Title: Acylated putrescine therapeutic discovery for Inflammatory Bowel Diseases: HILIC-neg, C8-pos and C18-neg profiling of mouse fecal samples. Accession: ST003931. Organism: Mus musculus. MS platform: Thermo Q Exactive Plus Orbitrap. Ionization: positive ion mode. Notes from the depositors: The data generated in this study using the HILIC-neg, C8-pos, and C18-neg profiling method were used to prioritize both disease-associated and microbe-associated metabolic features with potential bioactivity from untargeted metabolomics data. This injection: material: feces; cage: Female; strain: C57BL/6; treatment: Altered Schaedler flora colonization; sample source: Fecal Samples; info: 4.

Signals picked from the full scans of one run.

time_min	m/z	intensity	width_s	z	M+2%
8.34	739.887	2.3e6	9	-	-
8.35	754.535	4.7e6	5	1	-
8.36	732.554	5.0e7	8	1	12
8.38	740.221	3.0e6	9	1	-
8.38	740.546	2.3e7	4	1	13
8.38	538.519	1.5e7	4	1	7
8.38	560.501	1.4e7	4	1	7
8.38	520.509	6.1e6	3	1	8
8.38	678.507	5.6e6	5	-	-
8.40	679.510	2.2e6	5	1	-
8.42	705.590	5.5e6	4	-	-
8.43	706.594	2.5e6	4	1	-
8.44	720.554	2.6e7	4	1	11
8.44	759.234	2.0e6	9	-	-
8.44	490.425	1.9e8	4	1	6
8.44	473.399	5.4e7	4	1	6
8.44	495.380	8.7e6	4	1	5
8.44	962.817	2.8e6	2	1	25
8.44	511.354	2.0e6	4	1	-
8.45	504.441	2.1e7	4	1	7
8.45	770.569	1.1e7	5	1	13
8.45	531.452	6.9e6	4	1	8
8.48	806.569	8.5e6	5	1	-
8.48	759.902	2.3e6	7	-	-
8.51	780.551	2.0e7	4	1	-
8.51	758.569	1.8e8	4	1	12
8.51	738.504	3.3e6	4	1	-
8.51	716.522	4.2e7	4	1	10
8.53	782.569	1.1e8	3	1	14
8.53	804.551	1.3e7	3	1	-
8.53	692.559	3.9e6	4	1	-
8.53	740.522	3.3e6	3	1	-
8.53	540.535	2.8e6	5	1	11
8.55	577.519	2.1e6	6	1	-
8.56	632.525	1.5e7	4	1	10
8.58	637.480	1.5e7	4	1	10
8.58	646.540	2.2e6	4	1	10
8.59	746.569	1.8e7	5	1	12
8.59	624.629	6.9e6	3	1	10
8.59	752.559	2.1e6	4	1	-
